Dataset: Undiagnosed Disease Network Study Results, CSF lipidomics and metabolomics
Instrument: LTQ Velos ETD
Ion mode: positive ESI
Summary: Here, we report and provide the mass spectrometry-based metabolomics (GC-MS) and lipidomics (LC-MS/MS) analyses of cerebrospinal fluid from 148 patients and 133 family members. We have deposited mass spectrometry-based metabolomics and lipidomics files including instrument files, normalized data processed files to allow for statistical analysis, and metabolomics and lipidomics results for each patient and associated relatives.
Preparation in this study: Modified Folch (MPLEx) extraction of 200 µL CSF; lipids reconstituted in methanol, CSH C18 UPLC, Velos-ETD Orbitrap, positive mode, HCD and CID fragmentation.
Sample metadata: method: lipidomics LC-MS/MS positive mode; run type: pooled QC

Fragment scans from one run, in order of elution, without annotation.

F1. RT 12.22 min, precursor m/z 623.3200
567.251 100
623.327 55
511.187 31
566.387 29
510.211 12
336.194 10
272.245 8
337.188 7
273.173 6
271.184 5
335.144 5
242.183 5
434.227 4
241.263 4

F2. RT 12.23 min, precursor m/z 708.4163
649.108 100
690.353 89
610.249 67
650.301 61
621.356 57
691.435 57
672.306 47
682.679 45
622.469 40
645.108 30
666.536 29
623.374 26
291.276 25
420.675 25

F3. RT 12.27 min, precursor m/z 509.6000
453.143 100
477.582 32
454.107 20
223.067 14
279.096 9
403.153 8
397.091 5
108.075 4
460.093 4

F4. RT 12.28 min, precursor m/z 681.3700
663.349 100
673.279 60
622.386 52
621.341 51
623.178 36
595.802 27
672.395 23
645.428 23
283.251 20
605.325 19
593.366 19
599.255 17
637.368 16
640.779 16

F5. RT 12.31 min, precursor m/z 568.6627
510.608 100
551.444 34
509.266 16
550.336 11
483.155 9
533.543 7
487.302 5
481.260 5
383.204 5
484.109 5
511.544 5
437.276 4
512.231 4
267.123 4

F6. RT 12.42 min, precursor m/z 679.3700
662.494 100
661.320 73
619.264 19
458.898 14
621.370 13
283.263 11
643.212 10
524.576 10
549.359 9
618.200 8
594.165 8
634.999 8
559.497 7
633.185 7

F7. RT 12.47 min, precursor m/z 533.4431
475.413 100
515.338 17
525.178 6
473.148 6
497.383 5
516.280 4
489.264 3

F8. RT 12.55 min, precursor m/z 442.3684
357.148 100
399.362 16
382.260 10
424.361 8
164.919 7
432.738 7
180.895 6
360.975 6
362.713 6
174.148 6
111.023 6
156.068 6
301.263 6

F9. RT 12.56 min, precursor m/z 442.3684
424.349 100
425.332 73
357.138 50
384.041 33
383.069 29
382.125 28
369.199 26
385.080 23
358.092 16
275.231 16
368.381 15
407.198 13
313.104 11
406.241 11

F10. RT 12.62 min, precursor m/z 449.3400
128.954 100
109.101 89
123.081 76
389.188 72
323.136 67
387.016 67
431.427 66
291.159 63
437.414 63

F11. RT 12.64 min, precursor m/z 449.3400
431.204 100
391.227 32
432.171 25
413.249 20
141.170 19
389.124 18
142.178 16
365.197 14
291.231 13
308.149 11
405.164 10
414.192 9
390.072 9
364.021 9

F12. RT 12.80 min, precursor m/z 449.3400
431.257 100
432.372 45
389.169 36
391.231 34
291.264 29
413.261 20
142.181 17
290.261 15
365.028 13
390.278 11
349.157 11
407.182 10
440.887 9
289.241 8

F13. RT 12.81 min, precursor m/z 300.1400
283.112 100
282.152 49
241.074 18
280.781 12
254.276 12
245.163 11
214.963 10
265.289 9
240.243 7
168.213 7
256.150 7
200.051 6
255.299 5
205.078 4

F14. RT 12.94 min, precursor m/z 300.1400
283.091 100
282.181 38
241.047 12
240.086 8
258.276 7
239.159 6
256.044 6
265.182 6
111.082 5
259.279 4
243.124 4
255.203 4
235.974 3
171.132 3

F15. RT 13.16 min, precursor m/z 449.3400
109.101 100
128.954 88
149.024 79
371.196 71
164.922 69
150.028 68
121.087 66
361.849 64
259.177 62
136.947 61
220.846 61
431.398 59
160.991 58
160.826 56

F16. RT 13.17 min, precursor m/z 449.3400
431.340 100
389.054 38
391.248 28
432.197 27
290.226 26
291.242 25
141.154 24
361.289 19
421.684 16
142.184 15
307.298 13
405.196 12
407.284 11
289.290 11

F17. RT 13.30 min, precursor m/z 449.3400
361.215 100
108.082 100
361.261 99
121.874 82

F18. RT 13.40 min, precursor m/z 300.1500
283.173 100
282.254 29
194.063 7
224.853 6
265.140 6
268.310 5
241.091 5
254.221 5
255.286 5
168.194 5
171.210 4
142.087 4
189.211 4
264.293 3

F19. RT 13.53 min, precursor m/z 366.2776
121.002 100
211.176 31
229.195 18
89.033 5

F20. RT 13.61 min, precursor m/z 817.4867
283.001 100
535.444 31
557.461 30
575.474 5

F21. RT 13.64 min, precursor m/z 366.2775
120.971 100
211.262 31
229.184 19
349.235 6
348.278 5
89.090 5

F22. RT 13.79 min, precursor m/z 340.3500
322.318 100
323.318 92
304.315 55
305.302 44
227.275 5
303.331 5
269.235 4
255.254 4
283.250 4
241.226 4
213.207 4
284.347 3
97.086 3
199.246 3

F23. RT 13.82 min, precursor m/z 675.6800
184.074 100
185.077 28
186.078 11
338.340 5

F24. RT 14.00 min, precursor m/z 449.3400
109.101 100
115.075 90
149.022 89
389.155 88
191.110 73
348.426 72
107.126 71
357.281 69

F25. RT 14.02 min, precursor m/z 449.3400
431.316 100
389.124 49
290.160 37
391.120 33
141.124 30
291.230 30
289.171 25
142.131 23
413.241 19
405.189 18
432.300 16
364.975 14
390.101 13
403.243 13

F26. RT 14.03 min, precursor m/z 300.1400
283.255 100
282.169 53
240.007 11
241.080 11
268.208 8
200.009 7
168.051 7
155.968 6
272.051 5
264.259 5
265.207 5
286.161 5
214.843 4
258.078 3

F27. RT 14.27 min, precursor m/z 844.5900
844.580 100
826.190 34
759.077 31
626.445 29
581.960 24
219.205 17
654.534 17
826.817 17
799.950 17
770.592 16
644.371 14
760.313 14
802.602 13
715.501 13

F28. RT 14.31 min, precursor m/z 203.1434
161.182 100
185.178 97
143.036 90
175.124 76
133.155 71
145.131 56
121.125 42
188.103 29
146.912 16
161.935 16
187.164 15
119.076 15
69.066 14
159.167 13

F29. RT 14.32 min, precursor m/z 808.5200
808.516 100
370.175 14
371.178 13
589.346 11
590.348 8
152.007 7
372.181 4
219.175 4
241.157 4
588.344 3
220.178 3
242.160 2
153.011 1
243.164 1

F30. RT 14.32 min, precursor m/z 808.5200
589.385 100
590.351 68
371.170 42
370.175 41
588.395 34
372.175 13
241.143 8
242.156 4

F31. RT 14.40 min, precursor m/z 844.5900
844.597 100
408.354 14
787.407 7
708.498 6
737.310 6
732.531 5
740.535 5
607.354 5
568.283 5
826.601 5
626.270 5
805.816 4
786.730 4
759.757 4

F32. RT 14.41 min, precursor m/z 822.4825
604.253 100
766.427 37
804.386 10
518.288 10
386.188 9
737.026 9
805.509 5
722.987 5
786.448 5
763.596 4
762.462 4

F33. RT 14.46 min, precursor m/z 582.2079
533.173 100
237.054 34
532.523 9
371.067 8
311.086 4

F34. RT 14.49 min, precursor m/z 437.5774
101.052 100
419.278 34
110.143 32
377.137 20
401.670 18
126.158 15
301.742 12
379.278 11
349.293 8
403.320 6
391.427 6
392.260 6
390.653 5
104.115 5

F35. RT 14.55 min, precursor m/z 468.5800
329.173 100
135.077 44
133.086 24
283.176 18
282.293 17
216.244 15
220.154 15
435.949 14
455.859 14
116.943 14
378.813 13
164.811 12
114.027 12
97.984 12

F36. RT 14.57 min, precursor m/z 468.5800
451.342 100
329.167 70
132.019 52
450.322 23
135.042 18
85.044 13
408.203 10
409.163 9
411.037 9
383.159 7
349.389 7
283.188 6
433.156 6
410.205 6

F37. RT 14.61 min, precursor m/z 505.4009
487.415 100
496.859 50
488.362 37
445.217 31
447.293 27
407.285 23
421.073 16
385.300 14
461.223 13
420.055 12
470.125 10
469.228 10
417.294 10
448.154 9

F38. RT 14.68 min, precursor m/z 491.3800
190.109 100
186.233 69
371.163 64
164.921 38
357.148 25
128.954 15
435.128 13
292.201 12
191.115 12
195.767 12
98.912 11
136.027 11
422.828 11
234.757 10

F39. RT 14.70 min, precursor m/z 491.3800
473.212 100
474.403 67
433.209 42
431.158 29
482.955 28
292.304 25
432.299 23
190.143 17
270.263 16
455.055 16
456.229 15
406.924 13
429.165 12
447.151 11

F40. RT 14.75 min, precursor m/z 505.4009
487.320 100
496.845 70
488.255 64
407.204 48
447.130 41
445.043 37
461.151 21
420.484 21
497.509 20
469.369 19
446.262 15
443.001 15
417.099 13
421.198 13

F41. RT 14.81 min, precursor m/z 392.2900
149.024 100
150.027 43
91.098 30
168.038 11
155.907 9
167.002 8
249.963 8
188.949 7
110.103 7
107.875 7
382.205 7
289.997 7

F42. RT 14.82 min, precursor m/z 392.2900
148.990 100
280.136 82
149.988 51
279.169 42
113.133 22
167.017 22
261.117 13
262.169 13
168.112 12
375.309 12
332.261 4

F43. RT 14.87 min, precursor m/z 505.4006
496.917 100
487.431 96
447.264 70
488.390 69
446.255 36
486.670 34
421.247 32
445.148 31
448.686 30
427.339 29
209.160 21
391.208 20
371.113 20
461.144 19

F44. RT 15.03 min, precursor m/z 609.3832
283.118 100
591.178 21
475.279 16
549.043 16
592.285 13
284.157 13
409.389 13
419.334 12
551.413 9
423.454 9
553.432 8
441.271 7
521.223 5
451.361 4

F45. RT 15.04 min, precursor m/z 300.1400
283.189 100
282.136 24
240.256 12
258.135 10
254.226 10
245.084 9
241.043 9
255.240 8
272.107 7
123.107 6
214.999 6
111.109 4
185.097 4
264.162 3

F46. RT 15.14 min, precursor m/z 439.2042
383.142 100
327.079 61
439.200 55

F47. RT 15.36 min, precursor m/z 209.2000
191.061 100
149.022 72
167.062 49
182.194 29
139.174 21
151.192 14
163.129 12
153.132 5
165.174 3
173.191 3
113.125 3

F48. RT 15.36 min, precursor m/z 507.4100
488.950 100
173.951 50
507.412 38
240.937 36
343.012 27
460.942 26
424.990 26
489.948 19
371.168 17
253.037 16
243.017 16
131.061 15
271.052 15
192.845 13

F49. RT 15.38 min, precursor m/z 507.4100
447.280 100
489.337 98
448.382 82
449.297 31
394.993 31
498.802 28
471.294 25
419.310 25
321.195 23
475.386 21
422.117 20
445.289 17
462.546 14
423.088 14

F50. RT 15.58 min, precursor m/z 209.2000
191.098 100
149.029 77
167.007 45
153.139 9
100.120 8
192.128 5
151.157 5
123.151 4
177.135 3
181.166 3

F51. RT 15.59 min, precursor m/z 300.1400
283.128 100
282.197 64
241.831 18
241.059 15
240.026 15
212.168 13
264.940 12
214.991 11
216.114 10
255.879 10
254.234 9
281.281 9
243.217 8
225.991 8

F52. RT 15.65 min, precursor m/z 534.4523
534.446 100
517.324 59
516.357 53
321.303 34
449.094 30
499.307 18
475.392 18
476.562 16
504.589 14
525.661 11
474.270 11
471.012 11
456.179 10
185.906 9

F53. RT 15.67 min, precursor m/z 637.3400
431.148 100
375.079 45
581.205 36
367.146 12
353.167 6
311.077 5
385.193 4
337.185 4
297.095 4
417.138 4
281.093 4

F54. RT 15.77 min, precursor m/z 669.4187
611.385 100
651.455 31
609.083 22
468.168 17
606.352 15
595.208 15
584.566 15
539.342 10
581.407 9
613.245 9
411.232 8
435.179 8
497.401 8
557.076 7

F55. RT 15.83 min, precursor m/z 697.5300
514.461 100
638.453 94
697.527 16
146.982 10

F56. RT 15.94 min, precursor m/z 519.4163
501.317 100
459.228 55
502.275 46
461.208 38
311.318 19
477.558 15
443.471 14
483.544 11
465.412 11
431.173 11
476.055 11
437.136 10
457.219 9
387.384 9

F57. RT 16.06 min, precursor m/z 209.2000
191.073 100
149.037 87
167.019 43
182.184 41
139.132 20
181.195 10
163.090 8
100.070 8
153.168 7
151.145 6
135.089 4
192.219 3

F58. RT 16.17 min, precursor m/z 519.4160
501.324 100
502.332 28
459.394 25
461.391 24
434.060 10
311.244 9
435.102 9
484.188 8
475.485 8
483.237 7
387.170 7
456.982 7
431.485 6
407.314 6

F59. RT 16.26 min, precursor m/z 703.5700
184.027 100
185.035 33
685.637 15
186.042 13
684.691 4

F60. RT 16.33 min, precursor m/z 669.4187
611.390 100
651.460 10
425.851 8
609.396 7
633.235 6
277.190 5
407.284 5
660.814 5
335.337 5
571.449 4
580.902 4
539.181 4
613.388 4
414.960 3

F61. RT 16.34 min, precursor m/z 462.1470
342.019 100
360.029 63
430.090 29
341.018 28
359.029 22
149.045 20
150.043 6
387.082 6
220.909 5
166.071 5
147.065 5
127.162 5
145.875 4
399.831 4

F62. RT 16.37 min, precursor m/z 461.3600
289.151 100
141.151 84
303.146 79
99.122 49
307.260 35
321.252 26
149.070 7
83.103 5
287.842 3

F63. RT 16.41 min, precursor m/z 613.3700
501.247 100
500.244 48
557.309 28
445.185 9
444.181 8
556.307 6
499.240 5

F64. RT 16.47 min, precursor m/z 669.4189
611.395 100
651.562 25
311.383 17
643.836 16
562.949 14
439.140 14
633.477 14
318.912 14
587.978 13
606.069 13
336.907 11
610.474 10
625.235 10
422.079 10

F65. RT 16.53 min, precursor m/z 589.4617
531.307 100
589.465 95
571.578 40
529.200 26
469.375 25
570.873 17
517.818 12
459.264 11
543.404 9
553.331 9
489.531 7
505.097 7
572.354 7
545.195 7

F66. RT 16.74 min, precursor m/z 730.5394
184.015 100
568.651 5

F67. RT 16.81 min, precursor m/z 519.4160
519.412 100
501.386 69
459.285 34
461.118 31
502.418 16
435.041 14
477.096 11
457.214 10
431.260 10
445.048 10
484.134 8
311.312 7
458.512 6
313.248 6

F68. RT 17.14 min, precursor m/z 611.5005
255.232 100
555.302 81
256.236 74
499.240 67
443.176 9
405.198 6

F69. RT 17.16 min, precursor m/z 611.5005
555.311 100
255.246 31
256.208 25
594.335 9
482.420 9
593.256 5
553.468 4
499.332 4
551.276 4

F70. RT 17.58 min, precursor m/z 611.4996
499.241 100
555.303 19
443.177 14
312.300 5
356.072 5
355.069 4
371.166 4
129.949 4
451.337 3
345.282 3
407.347 3
282.843 3
154.939 3
313.692 3

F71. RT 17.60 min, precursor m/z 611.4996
555.285 100
593.285 14
551.351 13
553.354 8
481.213 7
355.994 7
594.483 6
499.296 5
355.152 5
525.429 4
552.520 3
527.126 3
367.208 3
537.271 3

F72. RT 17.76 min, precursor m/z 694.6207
133.086 100
327.202 38
177.113 30
283.176 8
239.150 7
221.139 4

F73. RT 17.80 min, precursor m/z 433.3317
289.119 100
275.126 97
141.166 77
127.107 72
85.116 46
433.327 29
293.190 22
415.388 21
149.019 18
307.228 18
416.337 16
320.926 9
397.287 8
322.957 8

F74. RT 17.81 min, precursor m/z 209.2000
191.090 100
149.009 88
167.128 55
182.220 51
139.073 28
163.163 9
153.183 9
100.139 9
166.208 5
151.179 5
121.163 4
181.164 4
177.133 3
113.041 3

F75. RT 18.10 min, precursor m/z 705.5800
184.074 100
185.077 26
186.078 11

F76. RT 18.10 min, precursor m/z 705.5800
184.069 100
185.060 30
687.643 14
186.090 12
686.690 3

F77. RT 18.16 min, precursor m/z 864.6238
806.620 100
846.617 56
864.617 31
779.578 18
582.357 17
847.658 16
725.547 13
826.433 11
679.615 11
804.558 11
828.471 10
728.550 7
780.516 7
805.517 7

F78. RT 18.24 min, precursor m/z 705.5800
184.074 100
185.077 27
186.078 11

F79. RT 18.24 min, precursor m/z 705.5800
184.055 100
185.054 27
687.618 11
186.065 9
686.591 5

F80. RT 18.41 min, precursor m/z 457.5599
120.998 100

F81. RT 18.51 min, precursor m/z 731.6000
184.096 100
682.218 14
185.086 10
713.655 6
186.091 4
712.671 4

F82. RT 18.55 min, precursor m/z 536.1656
281.052 100
299.062 61
415.038 49
149.045 43
341.019 16
147.066 16
344.977 15
221.085 13
326.966 13
223.064 10
359.029 9
167.056 5
239.096 3
225.043 3

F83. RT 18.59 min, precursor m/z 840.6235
782.644 100
655.617 85
755.607 28
526.406 14
804.608 11
781.531 6
780.678 6
805.713 4
478.457 3

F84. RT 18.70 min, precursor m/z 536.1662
281.052 100
299.062 58
415.038 48
149.045 44
147.066 16
341.019 15
221.085 14
344.977 13
326.966 13
223.064 11
359.030 9
167.056 4
355.071 3
239.095 3

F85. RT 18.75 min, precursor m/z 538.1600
283.049 100
281.052 87
149.045 79
417.035 73
301.060 70
299.062 51
282.052 41
147.066 29
328.963 25
346.975 22
300.063 21
343.016 19
221.085 19
151.042 18

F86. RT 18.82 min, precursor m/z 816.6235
758.586 100
675.560 15
502.299 13
781.658 11
780.650 11
757.498 8
799.681 7
798.624 6
478.338 6
631.646 5
797.508 3

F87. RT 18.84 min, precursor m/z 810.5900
184.002 100
185.012 27
415.205 14
185.997 8
780.559 4
793.623 3

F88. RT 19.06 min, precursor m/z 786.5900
184.061 100
656.477 25
185.066 24
186.138 10
655.505 5

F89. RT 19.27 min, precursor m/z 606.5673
239.149 100
407.303 18
421.301 17
133.068 4

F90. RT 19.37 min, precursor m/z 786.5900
184.074 100
185.077 24
186.078 10
125.000 4

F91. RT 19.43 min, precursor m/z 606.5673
239.121 100
421.277 24
407.259 24
133.035 5
